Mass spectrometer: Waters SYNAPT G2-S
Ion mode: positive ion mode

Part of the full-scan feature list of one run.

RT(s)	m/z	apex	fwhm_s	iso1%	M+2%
786	809.9169	2.3e3	38	-	-
786	689.1159	2.2e3	29	-	-
786	813.7744	1.7e3	33	-	-
786	846.2534	1.6e3	38	-	-
786	844.4446	1.3e3	34	-	-
791	814.3200	4.0e3	38	-	-
791	153.1023	4.0e3	24	-	-
791	491.7597	3.2e3	24	-	-
791	129.1023	2.8e3	50	-	-
791	188.1392	2.2e3	17	-	-
791	768.9633	1.9e3	62	-	-
791	846.3721	1.4e3	38	-	-
791	663.4506	1.2e3	24	-	-
795	184.0733	2.7e4	17	-	-
795	385.7157	5.0e3	24	-	-
795	710.0708	3.1e3	34	-	-
795	813.4159	2.6e3	25	-	-
795	828.0829	2.6e3	24	161	-
795	848.4388	2.0e3	22	-	-
795	780.3743	1.4e3	42	-	-
795	827.1825	1.4e3	42	-	-
800	444.7283	4.0e3	33	44	-
800	144.1023	3.6e3	17	-	-
800	561.2834	3.4e3	42	-	-
800	746.5446	2.7e3	64	-	-
800	754.0592	2.6e3	59	-	-
800	793.7999	2.0e3	38	-	-
803	206.1515	1.1e4	62	27	-
803	251.1135	6.1e3	33	-	-
803	310.1866	5.2e3	38	-	-
803	709.9324	4.1e3	38	-	-
803	793.3910	3.2e3	25	-	-
803	846.1666	2.8e3	26	-	-
803	793.1919	2.2e3	29	-	-
808	827.9224	4.1e3	33	136	-
808	814.0509	4.1e3	50	-	-
808	848.3629	3.9e3	33	-	-
808	814.1475	3.6e3	33	-	-
808	427.7314	3.2e3	29	-	-
808	705.1338	2.6e3	26	-	-
812	503.3168	4.1e3	92	-	-
812	832.0840	2.9e3	43	117	-
812	845.7672	2.8e3	33	-	-
812	746.2063	2.2e3	37	-	-
812	813.9623	2.1e3	29	-	-
815	827.7535	4.9e3	33	109	-
815	827.9116	4.8e3	43	116	-
815	746.2961	4.0e3	76	-	-
815	849.4370	2.9e3	43	-	-
815	821.1320	2.3e3	33	-	-
820	480.7749	7.5e3	17	-	-
820	615.3470	7.4e3	59	65	-
820	845.8694	5.2e3	25	-	-
824	746.3763	3.5e3	102	-	-
829	328.6943	9.9e3	17	-	-
829	841.9400	4.2e3	55	-	-
829	846.4630	3.4e3	59	-	-
829	848.3801	2.8e3	38	-	-
829	801.2847	2.5e3	37	-	-
833	705.1827	2.0e4	25	27	-
833	825.5939	2.8e3	59	-	-
833	801.9019	2.5e3	16	-	-
838	799.4775	1.8e4	16	-	-
838	839.3511	1.3e4	21	-	-
838	799.5749	1.2e4	21	-	-
838	763.1396	1.1e4	26	-	-
838	799.4312	8.9e3	26	-	-
838	763.3618	8.8e3	16	-	-
838	839.5032	8.6e3	21	-	-
838	839.4062	7.8e3	16	-	-
838	839.3033	7.5e3	33	-	-
838	839.2534	7.0e3	29	-	-
838	689.2066	6.4e3	34	-	-
838	841.2981	4.8e3	59	-	-
838	838.1947	4.0e3	25	-	-
838	799.3929	3.6e3	38	-	-
838	838.2459	3.4e3	47	-	-
838	839.2149	3.4e3	29	84	-
838	841.1930	3.3e3	42	79	-
838	840.6029	3.1e3	50	-	-
838	840.6687	3.1e3	55	-	-
838	844.3045	3.0e3	38	-	-
838	841.5033	3.0e3	16	-	-
838	832.6516	3.0e3	47	-	-
838	849.7579	2.9e3	34	-	-
838	767.0028	2.8e3	29	-	-
838	844.4020	2.7e3	50	-	-
838	756.7135	2.7e3	47	-	-
838	845.4109	2.4e3	50	-	-
841	835.1469	1.2e4	12	37	-
841	808.7922	9.4e3	17	-	-
841	837.0882	6.8e3	26	-	-
841	705.1775	6.7e3	38	-	-
841	835.0427	6.3e3	21	61	-
841	837.5099	5.2e3	16	-	-
841	836.6751	4.8e3	42	-	-
841	756.1338	4.6e3	29	-	-
841	836.5679	3.9e3	17	-	-
841	841.6005	3.9e3	54	-	-
841	837.3998	3.8e3	50	-	-
841	803.0871	3.3e3	47	-	-
841	810.6903	3.3e3	29	-	-
841	801.4400	3.2e3	21	-	-
841	808.8537	3.0e3	38	-	-
841	800.2352	2.8e3	38	-	-
841	837.1896	2.5e3	64	-	-
841	836.9325	2.5e3	21	-	-
845	835.0948	1.1e4	29	-	-
845	793.5945	8.2e3	29	-	-
845	808.9438	7.9e3	33	55	-
845	836.2537	7.3e3	29	-	-
845	836.3042	6.3e3	26	-	-
845	808.7004	6.2e3	24	-	-
845	837.4615	5.4e3	21	-	-
845	836.2025	4.9e3	43	-	-
845	809.0466	4.5e3	55	-	-
845	838.1563	4.4e3	21	-	-
845	793.5433	4.3e3	24	-	-
845	809.8933	4.0e3	24	-	-
845	811.8432	3.1e3	38	-	-
845	755.8838	2.8e3	26	-	-
845	840.0563	2.5e3	38	-	-
854	840.3535	3.5e3	42	-	-
854	837.1509	3.3e3	29	-	-
858	845.8555	7.1e3	76	-	-
858	843.7887	3.3e3	29	-	-
858	763.5056	3.3e3	43	-	-
858	705.4664	2.8e3	63	-	-
858	841.1072	2.3e3	34	-	-
862	769.1549	7.3e3	42	-	-
862	782.3980	3.3e3	30	-	-
862	814.6074	2.8e3	68	-	-
862	814.3930	2.6e3	29	-	-
862	746.3043	2.5e3	59	-	-
867	792.4015	9.0e3	21	38	-
867	769.0542	7.3e3	85	-	-
867	820.7958	6.7e3	26	-	-
867	705.3779	3.7e3	38	-	-
867	848.1578	3.2e3	30	-	-
867	841.2619	2.8e3	50	-	-
867	803.1833	2.6e3	50	-	-
867	822.5519	2.4e3	38	-	-
867	771.2358	2.1e3	29	-	-
871	792.0721	1.3e4	21	-	-
871	791.9063	9.2e3	25	116	-
871	679.0627	9.0e3	21	-	-
871	679.2060	8.8e3	21	-	-
871	846.1600	7.3e3	38	-	-
871	678.9200	6.8e3	17	-	-
871	845.8686	6.5e3	59	-	-
871	804.0005	5.8e3	17	-	-
871	679.3513	5.4e3	25	-	-
871	846.4534	3.6e3	59	-	-
871	679.4923	3.0e3	21	-	-
871	793.7381	2.3e3	50	-	-
871	714.0526	2.3e3	55	-	-
874	846.0577	8.8e3	93	-	-
874	803.6040	6.7e3	25	-	-
874	803.7027	6.6e3	25	-	-
874	845.7557	5.0e3	71	-	-
874	846.5633	3.8e3	47	-	-
874	730.8216	3.4e3	16	-	-
874	768.8699	3.2e3	59	-	-
874	769.4666	2.9e3	33	-	-
874	826.2451	2.8e3	50	-	-
874	808.5451	2.6e3	26	-	-
874	845.0433	2.6e3	26	-	-
879	769.6024	4.8e3	42	-	-
879	746.4647	4.5e3	42	-	-
879	730.7344	3.9e3	25	-	-
879	831.1861	3.2e3	54	-	-
879	839.4203	3.1e3	50	-	-
879	849.8530	2.9e3	33	-	-
879	848.1704	2.7e3	55	-	-
879	848.3003	2.5e3	34	-	-
879	770.4060	2.4e3	50	-	-
879	827.7431	2.4e3	38	129	-
879	846.6466	2.3e3	30	-	-
879	773.0505	2.3e3	45	-	-
879	832.4058	2.2e3	34	-	-
879	848.1456	2.2e3	33	-	-
883	814.4120	4.3e3	71	-	-
883	768.9551	4.0e3	71	-	-
883	845.9747	4.0e3	42	-	-
883	848.0690	3.8e3	63	-	-
883	704.9670	3.2e3	50	154	-
883	829.4251	2.9e3	59	-	-
883	763.3189	2.9e3	30	-	-
883	830.5650	2.8e3	45	-	-
883	760.2074	2.8e3	25	-	-
883	826.4238	2.7e3	47	-	-
888	660.7690	1.1e4	17	-	-
888	769.3288	7.7e3	80	-	-
888	846.3641	5.3e3	47	-	-
888	746.3846	4.2e3	22	-	-
888	845.6574	3.8e3	34	-	-
888	836.3669	3.3e3	42	-	-
888	828.5923	3.1e3	43	-	-
888	769.6976	3.0e3	45	-	-
888	849.3945	2.9e3	21	-	-
